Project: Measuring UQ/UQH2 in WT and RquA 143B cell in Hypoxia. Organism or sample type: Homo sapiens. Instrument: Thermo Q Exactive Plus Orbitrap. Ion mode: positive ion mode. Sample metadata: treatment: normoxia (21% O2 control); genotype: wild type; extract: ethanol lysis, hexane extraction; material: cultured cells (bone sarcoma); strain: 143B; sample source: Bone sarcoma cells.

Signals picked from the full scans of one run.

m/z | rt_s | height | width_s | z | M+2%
714.517 | 307 | 4.6e4 | 1 | - | -
682.478 | 307 | 4.7e4 | 12 | - | -
864.514 | 307 | 4.4e4 | 11 | - | -
621.635 | 308 | 7.7e4 | 5 | - | -
626.609 | 308 | 8.2e4 | 1 | - | -
823.523 | 308 | 5.5e4 | 3 | - | -
862.710 | 308 | 4.7e4 | 1 | - | -
995.333 | 309 | 7.4e4 | 8 | - | -
996.324 | 309 | 6.6e4 | 7 | 1 | -
822.515 | 309 | 1.1e5 | 9 | - | -
919.723 | 309 | 7.9e4 | 14 | - | -
921.741 | 309 | 7.2e4 | 11 | - | -
944.720 | 309 | 4.8e4 | 9 | 1 | -
801.545 | 309 | 4.6e4 | 17 | - | -
607.390 | 309 | 4.2e4 | 5 | - | -
773.595 | 309 | 4.8e4 | 1 | - | -
872.756 | 309 | 4.3e4 | 3 | - | -
666.688 | 309 | 1.1e5 | 4 | 1 | 14
994.325 | 309 | 6.9e4 | 5 | - | -
921.730 | 309 | 5.3e4 | 1 | - | -
709.542 | 309 | 5.8e4 | 1 | - | -
838.756 | 310 | 4.3e4 | 3 | 1 | -
639.655 | 310 | 1.3e5 | 5 | - | -
617.598 | 310 | 1.2e5 | 4 | - | -
730.544 | 310 | 1.0e5 | 4 | - | -
640.642 | 310 | 1.7e5 | 62 | 1 | -
840.537 | 310 | 5.8e4 | 8 | - | -
805.588 | 310 | 5.6e4 | 6 | - | -
683.420 | 310 | 4.1e4 | 5 | - | -
843.715 | 310 | 7.4e4 | 6 | - | -
850.555 | 310 | 8.5e4 | 12 | 1 | -
626.599 | 310 | 8.3e4 | 2 | - | -
665.655 | 310 | 4.2e4 | 3 | - | -
605.608 | 311 | 1.8e5 | 9 | - | -
727.572 | 311 | 1.7e5 | 5 | - | -
664.644 | 311 | 8.8e4 | 2 | - | -
823.520 | 311 | 5.1e4 | 4 | - | -
627.603 | 311 | 4.2e4 | 9 | - | -
879.731 | 311 | 5.3e4 | 4 | - | -
679.673 | 311 | 4.2e4 | 3 | - | -
893.706 | 311 | 1.2e5 | 18 | 1 | -
870.722 | 311 | 4.9e4 | 9 | - | -
922.745 | 311 | 4.5e4 | 2 | - | -
844.722 | 311 | 4.2e4 | 4 | - | -
920.720 | 311 | 5.9e4 | 9 | - | -
690.162 | 312 | 1.1e5 | 3 | - | -
869.711 | 312 | 1.1e5 | 11 | - | -
743.550 | 312 | 1.1e5 | 12 | - | -
691.156 | 312 | 8.7e4 | 2 | 1 | -
878.705 | 312 | 4.4e4 | 5 | - | -
691.531 | 312 | 4.7e4 | 2 | - | -
626.589 | 312 | 9.3e4 | 6 | - | -
771.629 | 312 | 7.9e4 | 3 | - | -
644.614 | 312 | 5.5e4 | 1 | - | -
646.631 | 312 | 5.1e4 | 2 | - | -
846.549 | 312 | 4.2e4 | 5 | - | -
656.637 | 312 | 7.0e4 | 7 | - | -
848.524 | 312 | 6.1e4 | 14 | - | -
846.524 | 313 | 4.3e4 | 2 | - | -
608.572 | 313 | 6.6e4 | 1 | - | -
726.591 | 313 | 9.3e4 | 3 | - | -
737.558 | 313 | 5.6e4 | 2 | - | -
695.699 | 313 | 4.4e4 | 6 | - | -
772.548 | 313 | 8.9e4 | 1 | - | -
753.560 | 314 | 9.2e4 | 11 | - | -
903.663 | 314 | 4.2e4 | 2 | - | -
650.870 | 314 | 5.7e4 | 5 | - | -
775.602 | 314 | 5.1e4 | 8 | - | -
885.691 | 314 | 4.5e4 | 7 | 1 | -
917.700 | 314 | 4.3e4 | 6 | - | -
650.417 | 314 | 6.4e4 | 3 | - | -
761.863 | 314 | 8.1e4 | 54 | 1 | -
732.817 | 314 | 6.4e4 | 43 | - | -
726.456 | 314 | 1.3e5 | 32 | - | -
675.640 | 314 | 8.2e4 | 5 | - | -
805.596 | 314 | 5.6e4 | 1 | - | -
628.377 | 315 | 1.0e5 | 3 | 1 | -
632.852 | 315 | 6.4e4 | 4 | - | -
646.623 | 315 | 5.0e4 | 2 | - | -
714.523 | 315 | 4.7e4 | 3 | 1 | -
739.559 | 315 | 4.6e4 | 3 | - | -
741.548 | 315 | 4.9e4 | 2 | - | -
921.762 | 315 | 4.7e4 | 2 | - | -
743.567 | 316 | 6.3e4 | 5 | - | -
727.452 | 316 | 5.0e4 | 3 | - | -
603.615 | 316 | 6.0e4 | 5 | - | -
889.690 | 316 | 4.9e4 | 7 | - | -
883.739 | 316 | 1.7e5 | 3 | - | -
797.588 | 316 | 1.4e5 | 3 | - | -
774.605 | 316 | 1.0e5 | 1 | - | -
813.672 | 316 | 8.2e4 | 10 | - | -
894.707 | 316 | 6.5e4 | 6 | - | -
621.640 | 316 | 6.3e4 | 4 | - | -
606.621 | 316 | 5.7e4 | 4 | 1 | -
657.636 | 316 | 5.2e4 | 6 | - | -
846.535 | 316 | 4.8e4 | 1 | 1 | -
624.618 | 316 | 4.8e4 | 5 | 1 | -
773.577 | 316 | 6.7e4 | 20 | - | -
823.518 | 316 | 5.1e4 | 5 | - | -
690.539 | 316 | 1.0e5 | 5 | - | -
791.551 | 316 | 6.5e4 | 12 | - | -
858.593 | 316 | 4.5e4 | 4 | - | -
864.695 | 317 | 1.6e5 | 4 | - | -
863.689 | 317 | 1.6e5 | 9 | - | -
865.700 | 317 | 1.5e5 | 4 | 1 | 37
887.683 | 317 | 1.1e5 | 4 | 1 | -
886.676 | 317 | 1.0e5 | 5 | - | -
927.619 | 317 | 8.8e4 | 3 | 1 | 59
884.752 | 317 | 5.8e4 | 2 | - | -
842.595 | 317 | 4.1e4 | 6 | - | -
797.604 | 317 | 1.4e5 | 3 | - | -
901.643 | 317 | 1.4e5 | 6 | 1 | -
885.675 | 317 | 1.3e5 | 5 | - | -
880.721 | 317 | 9.2e4 | 8 | - | -
637.621 | 317 | 6.6e4 | 4 | - | -
815.562 | 317 | 6.2e4 | 40 | - | -
709.524 | 317 | 5.3e4 | 25 | - | -
857.576 | 318 | 4.2e4 | 10 | - | -
775.607 | 318 | 4.4e4 | 3 | - | -
881.733 | 318 | 6.8e4 | 11 | - | -
822.537 | 318 | 9.3e4 | 2 | - | -
737.556 | 318 | 6.1e4 | 19 | - | -
921.761 | 319 | 4.7e4 | 2 | - | -
822.513 | 319 | 8.9e4 | 1 | - | -
705.566 | 319 | 4.4e4 | 3 | - | -
704.554 | 320 | 1.2e5 | 9 | - | -
608.572 | 320 | 8.0e4 | 2 | - | -
698.625 | 320 | 7.7e4 | 3 | 1 | -
679.679 | 321 | 7.3e4 | 6 | - | -
686.625 | 321 | 4.6e4 | 1 | - | -
846.523 | 321 | 4.5e4 | 5 | - | -
750.531 | 321 | 4.4e4 | 2 | - | -
813.693 | 321 | 7.2e4 | 2 | - | -
603.601 | 322 | 5.0e4 | 6 | - | -
914.724 | 322 | 4.6e4 | 9 | - | -
750.542 | 322 | 4.3e4 | 1 | 1 | -
629.609 | 322 | 1.7e5 | 63 | - | -
659.651 | 322 | 6.5e4 | 9 | - | -
879.741 | 322 | 5.1e4 | 2 | - | -
858.600 | 322 | 4.9e4 | 9 | - | -
922.755 | 322 | 4.8e4 | 7 | - | -
743.561 | 322 | 4.7e4 | 12 | - | -
924.751 | 322 | 4.2e4 | 2 | - | -
627.608 | 322 | 4.2e4 | 7 | - | -
786.730 | 322 | 4.1e4 | 4 | - | -
872.740 | 322 | 1.4e5 | 8 | - | -
795.595 | 322 | 1.2e5 | 24 | - | -
772.530 | 322 | 1.1e5 | 8 | - | -
833.574 | 322 | 9.4e4 | 6 | - | -
887.706 | 322 | 9.3e4 | 9 | - | -
899.753 | 322 | 5.9e4 | 11 | 1 | -
817.601 | 322 | 5.3e4 | 2 | - | -
892.549 | 322 | 5.3e4 | 6 | - | -
699.394 | 322 | 4.9e4 | 3 | - | -
683.413 | 322 | 4.3e4 | 15 | 1 | -
659.659 | 323 | 4.7e4 | 3 | - | -
873.744 | 323 | 5.2e4 | 5 | - | -
709.530 | 323 | 4.5e4 | 1 | - | -
797.603 | 323 | 1.3e5 | 2 | - | -
750.531 | 323 | 4.8e4 | 3 | 1 | -
654.670 | 323 | 1.1e5 | 6 | - | -
866.786 | 324 | 1.2e5 | 7 | - | -
888.709 | 324 | 5.6e4 | 7 | - | -
867.799 | 324 | 6.8e4 | 5 | - | -
622.652 | 324 | 1.7e5 | 4 | - | -
686.638 | 325 | 1.8e5 | 5 | 1 | -
623.657 | 325 | 8.2e4 | 4 | - | -
864.509 | 325 | 5.1e4 | 14 | - | -
879.741 | 325 | 4.2e4 | 4 | - | -
666.669 | 326 | 8.8e4 | 7 | - | -
620.636 | 326 | 8.3e4 | 4 | - | -
840.754 | 326 | 4.7e4 | 6 | - | -
851.539 | 326 | 4.1e4 | 3 | - | -
774.607 | 326 | 9.6e4 | 9 | - | -
626.592 | 326 | 8.8e4 | 72 | - | -
923.758 | 326 | 7.6e4 | 15 | 1 | -
845.722 | 326 | 7.2e4 | 7 | 1 | -
893.704 | 326 | 7.2e4 | 5 | - | -
913.723 | 326 | 7.0e4 | 10 | - | -
805.587 | 326 | 5.0e4 | 15 | - | -
861.682 | 326 | 5.0e4 | 18 | - | -
772.576 | 326 | 9.9e4 | 9 | - | -
760.694 | 326 | 5.6e4 | 3 | - | -
889.691 | 326 | 4.7e4 | 3 | - | -
892.815 | 326 | 8.2e4 | 8 | 1 | -
919.699 | 326 | 5.1e4 | 7 | - | -
603.613 | 326 | 7.9e4 | 5 | - | -
711.572 | 327 | 5.1e4 | 5 | - | -
643.662 | 327 | 5.4e4 | 31 | - | -
846.531 | 327 | 4.8e4 | 25 | - | -
894.719 | 327 | 4.6e4 | 4 | - | -
772.530 | 327 | 1.1e5 | 5 | - | -
838.498 | 327 | 4.2e4 | 2 | - | -
600.461 | 327 | 5.0e4 | 5 | - | -
617.625 | 328 | 7.4e4 | 1 | - | -
873.737 | 328 | 4.0e4 | 1 | - | -
701.542 | 329 | 4.8e4 | 4 | - | -
893.683 | 329 | 6.1e4 | 3 | - | -
603.601 | 330 | 4.4e4 | 32 | - | -
869.716 | 330 | 7.4e4 | 5 | 1 | -
